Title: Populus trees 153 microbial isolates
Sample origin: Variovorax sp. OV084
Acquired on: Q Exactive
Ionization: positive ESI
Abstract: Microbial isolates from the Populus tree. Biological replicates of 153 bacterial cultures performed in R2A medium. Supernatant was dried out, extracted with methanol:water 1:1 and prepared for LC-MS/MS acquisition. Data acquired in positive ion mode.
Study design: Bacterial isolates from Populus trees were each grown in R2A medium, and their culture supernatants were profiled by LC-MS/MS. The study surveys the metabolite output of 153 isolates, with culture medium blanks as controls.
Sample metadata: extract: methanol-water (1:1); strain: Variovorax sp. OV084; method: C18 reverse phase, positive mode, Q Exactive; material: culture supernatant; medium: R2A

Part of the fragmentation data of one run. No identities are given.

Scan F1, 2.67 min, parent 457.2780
116.0694 [6], 158.0912 [8], 175.1176 [47], 178.0850 [6], 183.1842 [6], 211.1806 [17], 213.0872 [6], 239.1756 [8], 283.1770 [8], 358.1977 [7], 366.2502 [6], 413.2874 [100], 414.2907 [11], 457.2771 [18]

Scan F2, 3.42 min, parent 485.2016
101.0710 [9], 120.0808 [3], 129.1023 [3], 157.0475 [3], 197.1288 [10], 225.1236 [4], 242.1504 [5], 243.1343 [7], 265.0698 [47], 266.0749 [4], 353.1827 [8], 400.1358 [100], 401.1398 [14], 485.2014 [56]

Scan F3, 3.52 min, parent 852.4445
171.0768 [7], 228.1342 [6], 270.1089 [12], 287.1356 [17], 341.2199 [7], 380.1564 [18], 398.1676 [100], 399.1707 [15], 469.2414 [35], 497.2353 [35], 622.2820 [9], 628.3306 [96], 629.3323 [16], 721.3504 [11]

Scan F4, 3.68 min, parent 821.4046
120.0809 [4], 215.1391 [4], 223.1079 [8], 270.1449 [7], 339.1665 [6], 357.1770 [11], 367.1614 [6], 385.1718 [10], 450.1983 [6], 468.2092 [100], 469.2121 [12], 486.2196 [24], 553.2983 [3], 581.2932 [15]

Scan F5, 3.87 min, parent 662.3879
229.1549 [8], 234.1239 [43], 235.1277 [3], 249.1711 [31], 277.1661 [100], 278.1698 [7], 342.2390 [6], 362.2552 [6], 390.2503 [35], 391.2534 [5]

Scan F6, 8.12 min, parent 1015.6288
112.8429 [2], 112.8473 [6], 112.9587 [2], 315.1054 [1], 365.2415 [1], 367.2458 [2], 379.2570 [7], 513.3037 [1], 535.3718 [7], 549.3876 [20], 550.3909 [2], 659.3618 [6], 673.3779 [1], 1015.6294 [100]

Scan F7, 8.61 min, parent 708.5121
439.2039 [4], 495.2663 [63], 495.3029 [2], 496.2690 [11], 551.3286 [100], 552.3318 [20], 607.3914 [68], 607.4413 [2], 608.3946 [14], 663.4547 [17], 664.4581 [4]

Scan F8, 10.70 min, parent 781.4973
198.9744 [93], 216.9852 [5], 437.2049 [4], 451.2197 [3], 489.2587 [5], 511.2413 [5], 763.4842 [2], 781.4971 [100]

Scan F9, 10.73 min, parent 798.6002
146.9819 [63], 195.0031 [100], 196.0064 [5], 226.9516 [4], 593.5509 [26], 594.5529 [6], 603.5354 [8], 604.5390 [8], 615.5327 [54], 616.5363 [13], 626.5187 [5], 739.5253 [18], 740.5286 [5], 798.5976 [9]
